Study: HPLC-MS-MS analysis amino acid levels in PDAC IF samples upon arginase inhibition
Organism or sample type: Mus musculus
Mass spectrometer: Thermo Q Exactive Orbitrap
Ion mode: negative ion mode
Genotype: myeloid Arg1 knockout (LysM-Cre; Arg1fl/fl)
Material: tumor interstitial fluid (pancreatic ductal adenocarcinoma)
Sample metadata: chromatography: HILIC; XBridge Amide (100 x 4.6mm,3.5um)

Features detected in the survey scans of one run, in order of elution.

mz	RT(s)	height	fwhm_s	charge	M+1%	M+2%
156.984	274	5.7e4	70	-	-	-
312.871	274	3.4e4	34	-	-	-
219.978	274	3.4e4	23	-	-	-
119.031	274	3.0e4	72	-	-	-
121.014	274	2.3e4	26	-	-	-
318.738	275	5.5e5	35	-	-	-
224.803	275	4.0e5	43	-	-	-
261.813	275	3.0e5	47	-	-	-
226.801	275	2.7e5	43	-	-	-
380.714	275	1.5e5	34	-	-	-
228.799	275	5.7e4	43	-	-	-
130.944	275	5.5e4	50	-	-	-
89.028	275	5.1e4	9	-	-	-
227.857	275	3.5e4	35	-	-	-
162.839	275	3.4e4	41	-	-	-
445.187	275	2.1e4	7	-	-	-
259.813	277	3.4e5	45	-	-	-
242.007	277	1.8e5	38	-	-	-
353.706	277	4.1e4	34	-	-	-
148.907	278	2.5e5	9	-	-	-
443.644	278	1.5e5	34	-	-	-
445.642	278	6.1e4	35	-	-	-
253.809	278	3.1e4	31	-	-	-
169.018	278	2.9e4	45	-	-	-
60.030	278	1.8e4	28	-	-	-
126.888	280	4.7e4	28	-	-	-
214.033	280	4.0e4	37	-	-	-
181.051	280	3.9e4	45	-	-	-
119.039	280	3.0e4	34	-	-	-
196.843	280	1.9e4	12	-	-	-
121.039	281	3.4e4	70	-	-	-
86.025	281	2.1e4	25	-	-	-
211.059	282	1.3e5	37	-	-	-
141.012	282	9.6e4	29	-	-	-
188.952	282	5.9e4	37	-	-	-
141.056	282	2.4e4	39	-	-	-
313.079	282	2.4e4	38	-	-	-
171.078	282	1.9e4	12	-	-	-
114.921	282	1.8e4	10	-	-	-
202.051	284	1.3e5	23	-	-	-
414.214	284	1.2e5	28	1	26	-
227.033	284	8.5e4	40	-	-	-
182.930	284	4.7e4	34	-	-	-
202.988	284	3.4e4	50	-	-	-
135.076	284	2.6e4	44	-	-	-
153.056	284	1.9e4	10	-	-	-
164.035	285	2.5e4	23	-	-	-
189.901	287	3.5e4	32	-	-	-
66.011	287	1.8e4	43	-	-	-
148.907	288	1.8e5	10	-	-	-
195.079	288	7.0e4	39	-	-	-
189.862	288	4.7e4	35	-	-	-
191.858	288	2.9e4	47	-	-	-
230.007	288	2.9e4	35	-	-	-
60.005	288	1.8e4	50	-	-	-
201.802	291	3.2e4	25	-	-	-
190.859	291	2.1e4	34	-	-	-
384.248	291	1.8e4	10	-	-	-
134.900	291	1.8e4	7	-	-	-
243.899	293	4.7e5	16	-	-	-
195.811	293	2.4e5	28	-	-	-
199.805	293	1.4e5	28	-	-	-
110.976	293	1.1e5	60	-	-	-
130.992	293	8.6e4	54	-	-	-
255.822	293	6.0e4	20	-	-	-
175.025	293	3.4e4	49	-	-	-
136.016	293	2.2e4	24	-	-	-
201.982	293	1.6e4	16	-	-	-
197.808	294	3.0e5	28	-	-	-
245.895	294	1.6e5	16	-	-	-
226.830	294	1.4e5	20	-	-	-
216.880	294	8.8e4	23	-	-	-
353.073	294	8.2e4	15	-	-	-
225.927	294	7.8e4	23	-	-	-
257.819	294	5.3e4	26	-	-	-
126.945	294	5.0e4	7	-	-	-
218.876	294	4.2e4	23	-	-	-
124.984	294	3.8e4	51	-	-	-
115.059	294	3.3e4	75	-	-	-
141.063	294	2.9e4	13	-	-	-
197.043	294	2.5e4	27	-	-	-
257.176	294	2.4e4	48	-	-	-
227.830	294	2.0e4	9	-	-	-
287.002	296	2.9e4	12	-	-	-
147.963	296	2.8e4	54	-	-	-
225.161	296	1.8e4	28	-	-	-
196.843	296	1.7e4	10	-	-	-
247.892	297	2.2e4	13	-	-	-
465.166	298	6.7e4	10	-	-	-
383.244	298	5.5e4	22	-	-	-
466.157	298	4.6e4	13	-	-	-
115.921	298	1.9e4	12	-	-	-
149.024	298	1.7e4	10	-	-	-
130.059	300	4.8e5	44	1	8	-
369.229	300	6.3e4	21	-	-	-
129.051	300	5.8e4	39	-	-	-
138.056	300	3.6e4	60	-	-	-
391.285	300	2.0e4	13	-	-	-
129.016	300	1.9e4	13	-	-	-
146.960	300	1.6e4	15	-	-	-
401.241	301	5.5e4	22	-	-	-
61.991	301	4.6e4	33	-	-	-
114.920	301	2.0e4	24	-	-	-
61.990	303	5.6e4	35	-	-	-
256.971	303	4.3e4	10	-	-	-
169.877	304	9.0e4	10	-	-	-
288.156	304	9.0e4	30	-	-	-
148.970	304	3.8e4	59	-	-	-
225.796	304	3.1e4	19	-	-	-
134.889	304	2.7e4	24	-	-	-
161.964	304	1.7e4	26	-	-	-
186.114	304	1.6e4	19	-	-	-
268.779	306	4.9e4	16	-	-	-
270.779	306	4.5e4	15	-	-	-
60.020	306	4.2e4	18	-	-	-
221.801	306	4.0e4	22	-	-	-
138.860	306	3.0e4	16	-	-	-
231.176	306	2.1e4	19	-	-	-
251.202	306	1.6e4	18	-	-	-
132.868	307	5.8e5	27	-	-	-
134.865	307	4.1e5	27	-	-	-
167.837	307	1.7e5	25	-	-	-
158.871	307	7.5e4	28	-	-	-
343.286	307	2.4e4	12	-	-	-
119.031	307	2.2e4	38	-	-	-
434.267	307	2.1e4	18	-	-	-
151.051	307	1.7e4	13	-	-	-
309.280	307	1.6e4	10	-	-	-
169.834	309	1.9e5	27	-	-	-
136.863	309	1.5e5	24	-	-	-
171.832	309	1.1e5	27	-	-	-
141.011	309	7.9e4	76	-	-	-
223.798	309	5.5e4	22	-	-	-
173.829	309	2.4e4	24	-	-	-
255.219	309	2.1e4	9	-	-	-
160.912	310	4.2e5	44	1	15	-
158.939	310	3.9e5	30	-	-	-
155.866	310	6.6e4	47	-	-	-
142.041	310	3.9e4	78	-	-	-
116.026	310	3.5e4	80	-	-	-
140.035	310	3.0e4	60	-	-	-
112.015	310	2.9e4	33	-	-	-
132.900	312	2.8e5	27	-	-	-
105.046	312	1.2e5	127	-	-	-
61.990	312	5.9e4	25	-	-	-
134.900	312	4.6e4	19	-	-	-
61.975	312	3.4e4	57	-	-	-
113.055	312	2.6e4	27	-	-	-
134.900	313	3.4e4	25	-	-	-
127.051	313	2.5e4	52	-	-	-
89.028	313	2.4e4	12	-	-	-
124.052	313	2.1e4	12	-	-	-
134.902	313	1.6e4	10	-	-	-
104.035	313	1.5e4	8	-	-	-
237.002	313	1.4e4	10	-	-	-
154.869	313	1.3e4	9	-	-	-
61.020	315	4.9e4	12	-	-	-
135.020	315	2.7e4	35	-	-	-
122.072	315	2.1e4	16	-	-	-
367.359	315	1.8e4	15	-	-	-
89.028	316	2.8e4	9	-	-	-
298.247	316	2.0e4	31	-	-	-
176.843	316	1.9e4	21	-	-	-
91.030	318	2.6e5	85	-	-	-
143.991	318	2.2e5	63	-	-	-
106.041	318	8.3e4	25	-	-	-
63.993	318	6.0e4	59	-	-	-
62.985	318	3.0e4	53	-	-	-
97.041	318	3.0e4	68	-	-	-
213.186	318	1.8e4	15	-	-	-
247.917	318	1.7e4	7	-	-	-
92.026	319	5.4e4	79	-	-	-
164.938	319	5.3e4	46	-	-	-
148.041	319	3.3e4	15	-	-	-
337.824	319	3.0e4	19	-	-	-
263.891	319	2.6e4	32	-	-	-
123.056	319	2.4e4	67	-	-	-
79.030	319	2.4e4	24	-	-	-
156.945	319	2.3e4	18	-	-	-
364.843	319	2.3e4	12	-	-	-
178.843	319	1.8e4	12	-	-	-
267.233	319	1.6e4	13	-	-	-
74.033	319	1.6e4	18	-	-	-
135.895	321	6.7e5	27	1	5	31
295.228	321	2.1e5	18	1	23	-
153.869	321	1.1e5	46	-	-	-
159.939	321	6.6e4	28	-	-	-
138.890	321	4.6e4	33	-	-	-
191.108	321	3.5e4	43	-	-	-
236.873	321	3.0e4	18	-	-	-
248.973	322	1.3e5	48	-	-	-
160.935	322	9.4e4	22	-	-	-
109.004	322	5.2e4	77	-	-	-
263.016	322	4.1e4	22	-	-	-
291.197	322	2.4e4	9	-	-	-
370.761	322	2.2e4	9	-	-	-
115.051	322	2.1e4	10	-	-	-
308.911	322	2.1e4	18	-	-	-
141.067	322	1.9e4	10	-	-	-
137.918	324	2.5e5	13	-	-	-
